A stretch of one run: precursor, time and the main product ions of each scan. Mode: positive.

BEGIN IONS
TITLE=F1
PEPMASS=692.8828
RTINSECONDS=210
70.0264 21
86.0605 27
120.0506 23
166.0288 82
171.1259 52
199.1234 100
227.0845 32
229.1371 38
245.0997 27
263.1240 62
279.1237 52
298.1997 21
342.1706 23
360.1821 74
455.2593 27
505.2303 69
583.3232 64
584.3257 23
END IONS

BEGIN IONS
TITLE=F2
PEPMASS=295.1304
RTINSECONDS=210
103.0208 11
113.0028 12
120.0505 100
121.0533 10
130.0362 18
131.0434 6
222.1086 17
END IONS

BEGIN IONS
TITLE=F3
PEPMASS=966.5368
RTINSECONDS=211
263.1238 15
360.1826 100
361.1856 22
381.2055 5
409.2015 17
480.2775 5
508.2737 21
509.2765 6
607.3448 9
END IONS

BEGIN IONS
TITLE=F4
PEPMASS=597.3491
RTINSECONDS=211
86.0608 34
101.0380 20
116.0396 69
120.0505 20
197.1075 25
226.1000 44
227.0845 46
242.1323 24
296.1832 22
297.1744 25
298.1640 48
342.1705 53
397.2370 79
455.2601 43
496.3086 100
497.3113 31
583.3221 33
593.3638 27
END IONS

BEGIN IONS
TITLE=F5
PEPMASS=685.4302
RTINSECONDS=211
86.0607 21
183.1267 80
185.1425 28
211.1244 100
212.1279 12
213.1397 14
217.1143 35
231.1523 49
245.1116 53
324.2171 40
342.1714 23
441.3018 56
442.3045 18
455.2599 22
510.8000 18
511.3008 12
568.3484 14
685.4302 27
END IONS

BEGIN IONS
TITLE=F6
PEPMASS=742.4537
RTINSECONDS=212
127.0576 20
155.0562 49
183.1270 79
211.1247 100
231.1527 33
284.1258 25
302.1375 24
324.2172 45
371.2003 16
399.1957 30
441.3019 89
442.3051 26
484.2885 28
512.2842 30
597.3760 18
625.3713 33
626.3742 14
742.4530 39
END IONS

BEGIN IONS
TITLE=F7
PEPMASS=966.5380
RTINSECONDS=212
263.1239 14
360.1826 100
361.1857 22
381.2054 5
409.2018 16
480.2780 5
508.2736 20
509.2765 6
607.3452 9
END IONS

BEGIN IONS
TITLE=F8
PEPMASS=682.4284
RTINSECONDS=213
86.0609 43
183.1268 64
185.1426 71
211.1245 85
213.1398 41
229.1365 83
231.1524 100
245.1117 32
324.2169 43
404.7205 25
441.3017 87
455.2614 28
461.2650 29
510.7999 70
511.3010 49
567.3434 43
567.8446 35
568.3473 30
END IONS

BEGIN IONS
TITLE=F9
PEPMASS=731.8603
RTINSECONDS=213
70.0266 7
166.0618 10
209.0726 5
217.1144 14
226.1365 19
245.1114 4
263.1237 100
264.1268 19
326.1601 5
340.1219 9
487.1979 4
585.3395 4
714.3836 15
715.3876 7
END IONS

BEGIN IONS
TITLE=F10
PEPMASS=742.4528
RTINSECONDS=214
127.0575 20
155.0559 52
169.1095 28
183.1269 78
189.0651 46
211.1245 100
229.1363 31
231.1526 31
284.1251 25
302.1381 26
324.2164 43
399.1954 26
441.3012 81
442.3044 21
484.2881 26
512.2833 27
625.3695 27
742.4518 33
END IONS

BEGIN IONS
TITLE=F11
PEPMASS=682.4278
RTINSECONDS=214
70.0263 27
86.0608 60
183.1266 60
185.1425 81
211.1245 75
213.1404 47
229.1366 67
231.1525 100
324.2165 30
360.1822 29
404.7199 28
441.3014 59
461.2646 31
510.7993 71
511.3011 48
567.3435 43
567.8447 34
568.3459 22
END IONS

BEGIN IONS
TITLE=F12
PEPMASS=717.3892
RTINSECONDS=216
169.1096 20
245.0966 100
246.0997 14
310.1279 17
342.1711 13
381.2052 29
409.2013 58
410.2043 15
455.2606 17
472.2873 7
480.2784 13
508.2732 50
509.2767 16
555.3281 7
583.3231 54
584.3260 21
607.3445 15
682.3932 8
END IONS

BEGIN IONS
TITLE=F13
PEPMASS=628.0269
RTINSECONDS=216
70.0265 21
86.0608 50
136.0477 100
169.1096 31
181.0748 49
183.1268 21
197.1078 27
211.1251 13
229.1364 39
231.1523 60
258.0927 16
264.1201 10
275.0889 21
292.1158 87
293.1170 15
310.2009 10
421.1662 48
422.1668 12
END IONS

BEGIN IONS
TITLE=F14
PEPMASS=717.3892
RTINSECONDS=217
169.1097 22
189.0654 15
197.1071 7
245.0965 100
246.1002 13
292.1169 7
310.1283 18
342.1709 12
381.2052 29
409.2013 57
410.2043 16
455.2607 17
480.2781 13
508.2742 48
509.2770 16
583.3234 48
584.3253 21
607.3455 14
END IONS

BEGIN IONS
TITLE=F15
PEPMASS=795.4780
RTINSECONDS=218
86.0608 45
183.1267 56
189.0652 57
199.0876 31
209.0725 29
211.1243 57
227.0844 27
231.1527 82
280.1519 48
324.2174 25
326.1596 41
393.2424 33
421.2374 27
439.2502 32
441.3011 55
478.2602 29
680.3928 31
795.4785 100
END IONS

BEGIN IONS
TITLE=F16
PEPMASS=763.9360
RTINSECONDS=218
70.0261 6
86.0608 4
126.0258 4
183.1265 19
211.1243 19
263.1237 29
264.1263 4
308.1850 5
360.1826 100
361.1855 24
382.1651 5
707.3931 42
707.8945 36
708.3962 19
708.8974 7
763.9356 24
END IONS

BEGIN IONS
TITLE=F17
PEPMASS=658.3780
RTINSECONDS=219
70.0264 10
120.0505 10
169.1087 7
183.1265 7
211.1243 8
217.1144 8
245.0968 100
246.1007 13
342.1708 23
427.2636 10
455.2603 21
456.2653 6
472.2866 12
486.2670 6
555.3268 7
583.3232 37
584.3256 14
638.3517 8
END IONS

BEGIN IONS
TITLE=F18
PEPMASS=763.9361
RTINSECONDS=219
70.0266 8
86.0609 6
126.0253 4
183.1270 19
188.0817 5
189.0650 15
211.1247 18
263.1241 32
264.1272 5
308.1837 5
360.1827 100
361.1860 23
382.1658 6
707.3940 43
707.8936 33
708.3967 17
708.8970 6
763.9372 22
END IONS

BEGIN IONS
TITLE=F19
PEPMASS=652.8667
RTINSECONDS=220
116.0400 38
169.1095 54
197.1075 18
226.1003 19
227.0842 25
245.1048 18
310.1274 40
342.1708 42
381.2052 57
409.2013 100
410.2043 24
455.2603 44
480.2773 21
508.2732 69
509.2759 22
583.3232 66
584.3256 27
607.3448 20
END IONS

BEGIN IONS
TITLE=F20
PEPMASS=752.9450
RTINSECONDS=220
263.1239 34
264.1266 6
360.1823 100
361.1856 24
751.4377 5
END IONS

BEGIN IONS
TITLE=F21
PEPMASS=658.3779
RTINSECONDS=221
70.0259 14
120.0506 11
169.1097 7
183.1270 10
197.1072 7
211.1248 10
217.1136 7
245.0966 100
246.1003 13
342.1703 23
358.2035 7
427.2652 10
455.2592 19
472.2871 11
555.3283 7
583.3230 36
584.3243 13
638.3492 7
END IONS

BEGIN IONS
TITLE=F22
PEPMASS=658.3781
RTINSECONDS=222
70.0265 17
86.0606 13
120.0509 20
169.1092 13
183.1252 12
189.0645 24
211.1249 12
217.1147 11
229.1377 15
245.0967 100
246.1009 14
342.1717 26
360.1806 8
455.2612 17
472.2841 12
486.2683 8
583.3228 33
584.3234 17
END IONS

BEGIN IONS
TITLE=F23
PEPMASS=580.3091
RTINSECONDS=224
70.0266 43
86.0608 76
118.0559 27
167.0573 23
169.1092 100
183.1258 15
195.0552 26
197.1071 24
213.0678 17
231.1527 49
241.0646 19
338.1245 24
424.2049 26
500.2815 25
END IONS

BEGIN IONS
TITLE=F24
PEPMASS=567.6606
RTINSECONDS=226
70.0264 22
86.0607 32
118.0564 15
169.1096 100
170.1127 12
183.1270 18
197.1074 30
231.1520 31
241.0650 12
338.1249 40
404.7189 13
409.2009 31
410.2053 10
437.1969 39
438.2007 11
510.7990 19
511.3019 16
550.2852 9
END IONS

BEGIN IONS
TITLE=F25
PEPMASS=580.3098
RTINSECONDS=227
70.0265 44
86.0609 64
118.0557 33
167.0570 23
169.1095 100
183.1264 15
195.0549 29
197.1077 26
213.0676 19
231.1524 50
241.0637 19
263.1235 18
338.1244 25
424.2065 29
433.8725 18
500.2827 29
500.9516 15
END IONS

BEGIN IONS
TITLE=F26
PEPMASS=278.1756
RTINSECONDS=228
91.0194 47
105.0373 50
115.0232 13
117.0393 66
129.0408 24
155.0596 41
178.0545 30
179.0623 35
191.0638 100
192.0695 26
193.0788 15
203.0650 33
204.0720 34
205.0802 53
217.0814 11
218.0897 71
233.1144 74
278.1755 31
END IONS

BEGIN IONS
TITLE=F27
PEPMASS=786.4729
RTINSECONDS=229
70.0265 19
86.0607 43
183.1270 57
211.1240 55
231.1523 100
280.1512 30
324.2167 30
393.2415 40
421.2378 40
441.3015 64
442.3040 19
478.2614 37
552.3187 23
566.3164 30
566.8167 20
614.8463 26
615.3461 18
671.8903 16
END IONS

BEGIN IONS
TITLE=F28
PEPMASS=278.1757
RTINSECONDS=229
91.0195 50
105.0375 61
115.0232 18
117.0391 74
129.0408 24
155.0596 42
178.0541 31
179.0621 34
191.0637 100
192.0691 26
193.0785 17
203.0647 34
204.0718 32
205.0801 57
217.0816 13
218.0897 76
233.1144 80
278.1759 36
END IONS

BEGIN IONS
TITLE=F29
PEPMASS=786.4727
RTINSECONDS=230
70.0270 27
86.0607 57
183.1268 65
189.0650 40
211.1249 70
231.1526 100
263.1232 23
280.1517 36
324.2167 28
360.1830 23
393.2394 40
421.2372 39
441.3018 66
478.2606 38
552.3192 28
566.3164 31
566.8197 25
614.8455 26
END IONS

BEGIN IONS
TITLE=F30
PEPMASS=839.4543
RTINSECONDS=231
169.1092 25
227.0842 27
263.1263 15
310.1279 19
340.1769 13
381.2055 39
409.2011 93
410.2038 21
455.2606 15
480.2778 24
489.2335 32
508.2733 100
509.2768 30
583.3231 53
584.3268 18
607.3442 36
608.3468 14
809.4261 12
END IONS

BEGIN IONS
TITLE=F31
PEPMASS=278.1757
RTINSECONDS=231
91.0193 55
105.0373 62
115.0235 14
117.0390 73
129.0410 19
155.0598 39
178.0545 33
179.0620 33
191.0639 100
192.0695 27
193.0797 13
203.0647 32
204.0726 39
205.0803 52
217.0822 13
218.0896 68
233.1143 72
278.1754 32
END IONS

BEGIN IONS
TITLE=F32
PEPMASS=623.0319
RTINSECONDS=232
189.0652 15
229.1358 6
269.9219 5
289.9296 6
331.9425 10
351.9500 8
353.9459 5
393.9627 21
413.9703 12
415.9657 13
455.9817 18
457.9781 6
475.9892 23
477.9846 37
540.0038 100
541.0060 9
558.0154 34
623.0319 98
END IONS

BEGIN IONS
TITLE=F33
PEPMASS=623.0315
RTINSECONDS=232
189.0652 18
289.9288 7
290.9122 5
331.9427 13
351.9501 10
353.9460 5
373.9565 5
393.9631 26
413.9701 15
415.9660 14
455.9827 21
457.9772 6
475.9886 24
477.9848 39
540.0039 100
541.0052 9
558.0146 32
623.0311 87
END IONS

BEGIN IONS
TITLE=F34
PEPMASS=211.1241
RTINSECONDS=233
70.0269 69
72.0063 8
86.0607 38
98.0259 60
111.9963 8
114.0593 44
122.9940 15
125.0432 8
127.0577 11
138.1009 86
153.0403 17
154.0475 93
155.1262 13
166.0969 10
183.1266 45
185.0475 8
194.0986 10
211.1238 100
END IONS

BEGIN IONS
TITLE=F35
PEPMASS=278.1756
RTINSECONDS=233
91.0190 36
105.0370 53
117.0386 43
129.0400 27
155.0591 28
178.0538 29
179.0619 33
191.0642 100
192.0686 19
203.0645 25
204.0710 41
205.0812 50
217.0821 12
218.0894 64
233.1150 71
234.1169 16
251.0627 20
278.1765 17
END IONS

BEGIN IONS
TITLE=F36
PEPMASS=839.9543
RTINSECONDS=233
86.0606 41
120.0505 27
169.1095 33
171.0536 22
189.0645 49
199.0868 25
227.0850 42
263.1253 46
360.1814 24
381.2073 30
409.2006 100
480.2773 29
489.2356 34
508.2731 90
509.2764 35
583.3190 40
584.3180 23
607.3430 39
END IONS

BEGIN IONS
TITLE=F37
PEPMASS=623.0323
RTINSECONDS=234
189.0646 10
274.9174 4
289.9297 8
290.9136 5
331.9434 12
351.9507 9
353.9464 5
393.9626 23
413.9698 15
415.9658 14
455.9827 21
457.9782 6
475.9900 24
477.9842 39
540.0031 100
541.0079 10
558.0153 33
623.0309 92
END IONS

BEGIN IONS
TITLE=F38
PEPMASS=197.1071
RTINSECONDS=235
70.0264 43
72.0427 14
98.0261 50
98.9430 14
110.0286 6
116.9556 4
124.0820 57
137.0413 7
141.1104 12
153.0398 19
154.0476 100
155.0528 8
169.1090 32
180.0810 8
197.1073 40
END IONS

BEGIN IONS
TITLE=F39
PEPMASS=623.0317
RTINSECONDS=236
125.9621 6
189.0651 6
269.9215 5
289.9293 8
331.9431 12
351.9496 9
393.9630 25
395.9581 5
413.9692 17
415.9661 16
455.9830 22
457.9794 7
475.9890 23
477.9849 37
540.0038 100
541.0061 9
558.0144 35
623.0313 92
END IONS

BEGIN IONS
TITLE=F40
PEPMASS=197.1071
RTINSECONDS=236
70.0263 33
72.0424 8
98.0262 43
98.9410 10
99.0305 4
100.0438 7
124.0822 28
126.0475 6
132.9275 4
137.0410 6
141.1109 11
153.0387 14
154.0481 100
169.1107 30
197.1071 24
END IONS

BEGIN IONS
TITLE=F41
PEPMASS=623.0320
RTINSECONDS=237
189.0648 18
269.9220 6
289.9302 7
290.9129 5
331.9428 15
351.9500 9
393.9634 24
395.9595 5
413.9694 16
415.9657 14
455.9821 20
457.9777 6
475.9893 22
477.9844 40
540.0038 100
541.0052 9
558.0150 31
623.0321 89
END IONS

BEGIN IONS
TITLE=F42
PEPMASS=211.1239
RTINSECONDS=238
70.0267 64
86.0604 16
92.9856 9
98.0266 74
114.0596 21
121.0047 7
122.9957 7
130.9734 18
137.0423 6
138.1001 87
153.0399 11
154.0470 100
155.0531 9
155.1310 8
183.1272 28
197.1060 7
209.1074 7
211.1236 75
END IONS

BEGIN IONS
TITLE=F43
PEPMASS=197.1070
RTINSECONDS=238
70.0261 42
72.0423 22
98.0267 66
98.9426 13
100.0425 13
106.9755 6
116.9561 11
124.0827 50
125.0852 8
137.0450 8
141.1105 17
149.0775 7
153.0397 16
154.0478 100
155.0542 6
169.1100 43
195.0904 7
197.1073 50
END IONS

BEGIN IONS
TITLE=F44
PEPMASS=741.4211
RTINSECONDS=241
211.1245 4
227.0995 13
231.1526 4
255.0965 51
256.0992 9
283.0936 100
284.0973 20
380.1521 87
381.1556 22
465.2423 8
493.2402 22
494.2446 8
END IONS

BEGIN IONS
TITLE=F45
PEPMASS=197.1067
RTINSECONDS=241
70.0264 26
72.0433 13
98.0266 52
98.9411 9
98.9699 4
100.0439 14
111.9955 5
116.9524 4
124.0822 35
126.0007 10
132.9297 6
141.1119 7
153.0400 14
154.0474 100
155.0507 5
169.1095 14
195.0912 5
197.1033 28
END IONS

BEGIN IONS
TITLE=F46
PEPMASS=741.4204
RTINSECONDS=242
70.0266 7
86.0605 8
120.0505 5
155.0550 6
183.1262 8
189.0644 6
211.1238 5
227.0993 13
255.0968 51
256.1013 6
263.1234 8
283.0939 100
284.0956 21
380.1522 89
381.1556 24
465.2454 8
493.2392 21
494.2415 7
END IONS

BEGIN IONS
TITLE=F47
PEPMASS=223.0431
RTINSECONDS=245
91.0221 5
92.9847 5
130.9728 10
148.9860 7
162.9449 5
169.0112 6
190.9791 45
191.9818 14
192.9773 10
194.9787 5
196.9566 6
207.0127 69
208.0127 13
208.9911 100
209.9925 14
210.9887 11
211.9888 5
214.9649 6
END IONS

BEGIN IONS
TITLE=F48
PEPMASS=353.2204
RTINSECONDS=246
70.0267 7
84.0473 6
110.0386 7
116.0401 9
120.0518 15
129.0732 11
130.9718 15
136.0481 6
148.9858 12
185.1120 6
208.0912 24
219.0875 6
254.1023 16
259.1517 10
270.1726 7
335.2076 8
351.1996 25
353.2177 100
END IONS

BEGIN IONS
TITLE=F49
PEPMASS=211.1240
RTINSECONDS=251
70.0260 55
86.0614 44
98.0265 43
114.0610 50
124.9625 92
127.0563 18
130.9732 11
138.1006 76
142.9743 85
148.9859 12
153.0405 18
154.0479 92
155.1265 13
160.9866 100
166.0976 14
178.9997 47
183.1264 46
211.1244 76
END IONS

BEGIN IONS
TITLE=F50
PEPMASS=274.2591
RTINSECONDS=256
88.0406 13
91.0193 5
106.0543 16
107.0555 5
117.0403 7
155.0595 5
179.0828 8
191.0637 8
203.0701 6
212.2163 6
218.0888 5
230.2297 9
235.1505 6
256.2483 16
257.2548 4
274.2588 100
END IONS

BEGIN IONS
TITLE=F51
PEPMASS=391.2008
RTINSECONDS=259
86.0594 3
110.0395 8
120.0519 6
129.0725 3
130.9716 3
136.0472 3
148.9857 7
197.1068 11
211.1230 2
308.1584 2
389.2118 10
391.2000 100
END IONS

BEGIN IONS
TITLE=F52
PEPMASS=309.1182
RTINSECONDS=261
84.0423 7
108.9950 6
110.0402 8
111.0143 20
125.0300 6
130.9720 12
133.0382 6
145.0734 7
149.0692 7
153.0290 17
161.0692 6
163.0848 9
177.0646 6
191.0847 15
209.0961 100
210.0987 6
237.0937 27
309.1180 41
END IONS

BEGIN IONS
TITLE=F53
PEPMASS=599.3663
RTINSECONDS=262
70.0263 4
129.0726 7
243.2142 4
299.2455 100
300.2480 24
301.1017 11
599.3645 4
END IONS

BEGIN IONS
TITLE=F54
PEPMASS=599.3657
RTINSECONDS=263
84.0435 4
120.0503 4
129.0740 9
299.2451 100
300.2484 20
301.1021 10
END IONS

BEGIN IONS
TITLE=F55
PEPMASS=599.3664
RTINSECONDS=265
70.0265 10
84.0445 12
110.0391 8
115.0552 8
120.0497 17
127.0565 8
129.0735 20
155.0573 6
171.0513 9
263.1241 9
283.0919 7
299.2444 100
300.2485 27
375.1452 5
581.3553 4
599.3677 17
END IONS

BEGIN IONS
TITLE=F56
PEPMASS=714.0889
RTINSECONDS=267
86.0609 99
129.0733 53
176.0154 20
187.0498 19
189.0662 19
199.1599 29
201.1035 57
216.1160 18
229.0998 31
231.0630 100
247.0572 31
286.1243 29
302.1055 41
329.1731 23
417.1406 38
422.2673 18
442.2587 19
645.3887 22
END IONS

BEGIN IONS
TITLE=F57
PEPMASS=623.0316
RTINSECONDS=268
125.9618 5
269.9217 5
289.9296 8
331.9425 14
351.9504 9
353.9462 6
373.9563 5
393.9628 26
413.9693 15
415.9653 17
455.9821 21
457.9790 7
475.9896 25
477.9846 41
540.0037 100
541.0060 10
558.0152 34
623.0314 91
END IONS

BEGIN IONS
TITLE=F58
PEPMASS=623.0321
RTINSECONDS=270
287.9338 5
289.9290 8
290.9129 5
331.9427 14
351.9488 9
353.9460 5
393.9632 22
395.9577 5
413.9695 15
415.9665 14
455.9824 19
457.9781 8
475.9886 23
477.9847 39
540.0032 100
541.0049 10
558.0147 33
623.0316 98
END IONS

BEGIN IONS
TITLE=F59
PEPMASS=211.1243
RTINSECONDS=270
70.0261 77
72.0046 11
72.0419 9
86.0609 32
92.9860 10
98.0269 68
98.9407 13
110.0279 15
111.9958 14
114.0602 57
127.0578 12
130.9736 12
138.1003 85
153.0405 10
154.0483 97
155.1278 20
183.1280 42
211.1237 100
END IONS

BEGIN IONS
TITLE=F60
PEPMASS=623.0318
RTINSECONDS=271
269.9226 5
287.9337 5
289.9301 8
331.9433 13
351.9500 10
353.9456 5
393.9624 23
395.9582 5
413.9704 16
415.9662 15
455.9821 21
457.9786 7
475.9896 24
477.9849 38
540.0035 100
541.0058 9
558.0142 31
623.0310 88
END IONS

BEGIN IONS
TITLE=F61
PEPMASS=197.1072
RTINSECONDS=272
70.0264 61
72.0420 11
98.0265 58
98.9407 13
100.0423 10
111.9976 5
116.9541 6
124.0816 58
126.0480 6
127.0568 8
141.1112 14
152.0805 5
153.0388 20
154.0480 100
155.0497 6
169.1092 44
180.0770 5
197.1060 45
END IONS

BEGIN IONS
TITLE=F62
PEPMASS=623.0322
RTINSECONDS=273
269.9223 4
289.9302 7
329.9472 4
331.9436 11
351.9501 9
353.9456 4
373.9551 4
393.9627 22
413.9707 13
415.9652 15
455.9821 19
457.9789 5
475.9889 21
477.9852 38
540.0034 100
541.0054 9
558.0145 31
623.0313 99
END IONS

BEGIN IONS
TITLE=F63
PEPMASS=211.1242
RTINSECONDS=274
70.0270 61
72.0045 7
86.0607 30
92.9853 12
98.0263 87
114.0608 35
137.0409 10
138.0999 57
139.1051 12
148.9848 11
153.0404 20
154.0475 100
155.0520 10
155.1300 28
166.0979 8
183.1261 38
194.0938 8
211.1235 73
END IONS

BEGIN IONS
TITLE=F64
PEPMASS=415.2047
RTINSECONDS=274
107.0518 7
110.0400 4
119.0549 100
120.0588 14
135.0517 12
136.0558 5
END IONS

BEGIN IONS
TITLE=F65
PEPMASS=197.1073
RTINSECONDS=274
70.0259 42
72.0431 14
77.0049 4
91.0211 5
95.0160 12
98.0263 30
100.0425 13
120.9990 18
124.0831 31
137.0434 8
141.1114 11
149.0334 7
153.0400 13
154.0479 100
169.1090 28
180.0774 4
197.1071 38
END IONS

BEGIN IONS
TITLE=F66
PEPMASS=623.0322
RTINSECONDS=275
125.9619 5
269.9219 5
289.9299 8
291.9251 5
331.9422 13
351.9499 11
353.9449 5
393.9634 24
413.9696 15
415.9657 14
455.9820 21
457.9781 7
475.9903 25
477.9848 39
540.0037 100
541.0043 9
558.0151 32
623.0314 88
END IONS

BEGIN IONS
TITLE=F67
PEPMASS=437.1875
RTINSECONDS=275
70.0267 1
110.0401 2
129.0721 1
130.9732 1
136.0469 1
229.1353 1
303.1057 3
304.1123 1
375.1920 2
397.1724 24
398.1773 5
415.1834 4
416.1849 1
437.1870 100
END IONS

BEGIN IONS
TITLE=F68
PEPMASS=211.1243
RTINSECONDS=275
70.0265 57
72.0046 14
86.0611 17
92.9860 16
98.0255 92
111.9945 10
114.0596 35
127.0580 6
130.9738 13
138.0997 65
153.0381 14
154.0481 87
155.0519 11
155.1271 12
160.9885 8
183.1263 35
209.1094 10
211.1238 100
END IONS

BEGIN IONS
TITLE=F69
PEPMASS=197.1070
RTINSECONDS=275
70.0260 34
72.0421 10
95.0146 18
98.0267 57
98.9422 10
100.0424 9
111.9945 10
116.9576 4
120.9985 26
122.0022 6
124.0816 49
141.1096 9
153.0392 16
154.0471 100
155.0541 5
169.1088 31
180.0783 5
197.1063 34
END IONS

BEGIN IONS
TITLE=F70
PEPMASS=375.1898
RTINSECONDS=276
154.9901 5
179.0296 9
211.0583 21
302.1206 7
319.1244 12
343.1621 61
344.1656 16
345.1616 5
358.1865 98
359.1895 27
360.1866 7
375.1896 100
END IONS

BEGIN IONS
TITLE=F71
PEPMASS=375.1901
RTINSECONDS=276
154.9902 6
179.0296 10
195.0622 5
211.0587 20
287.0961 4
302.1212 7
319.1240 11
343.1626 77
344.1655 22
345.1617 4
358.1866 100
359.1902 29
360.1882 6
375.1897 98
END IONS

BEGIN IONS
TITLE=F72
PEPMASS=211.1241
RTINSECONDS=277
70.0263 54
72.0068 11
86.0615 21
92.9837 12
98.0264 81
111.9955 17
112.9613 10
114.0605 28
122.9979 7
127.0569 13
138.0990 100
148.9855 14
153.0387 18
154.0478 85
155.0512 9
155.1288 22
183.1251 43
211.1239 95
END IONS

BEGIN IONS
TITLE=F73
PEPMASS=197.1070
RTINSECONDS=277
70.0260 56
72.0422 25
95.0146 7
98.0261 45
100.0425 16
120.9989 17
124.0825 46
135.0612 8
137.0436 10
141.1122 15
149.0354 11
152.0789 7
153.0390 14
154.0479 100
155.0532 12
169.1078 44
195.0921 8
197.1072 48
END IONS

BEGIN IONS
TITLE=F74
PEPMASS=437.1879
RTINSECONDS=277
70.0270 6
110.0385 7
129.0735 4
130.9738 4
148.9895 5
183.1233 5
326.1994 5
375.1904 6
397.1729 100
398.1751 22
415.1840 17
416.1853 4
435.2650 5
437.1887 30
END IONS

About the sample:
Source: Staphylococcus sp.
MS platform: impact HD
Preparation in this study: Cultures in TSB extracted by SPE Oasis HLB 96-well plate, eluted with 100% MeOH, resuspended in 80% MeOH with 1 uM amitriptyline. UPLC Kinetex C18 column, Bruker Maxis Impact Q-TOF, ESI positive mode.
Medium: TSB
Setting: human skin isolate
Material: culture extract of skin isolate
Extract: SPE HLB, 100% MeOH elution
Study: Human Skin Microbiome Isolates
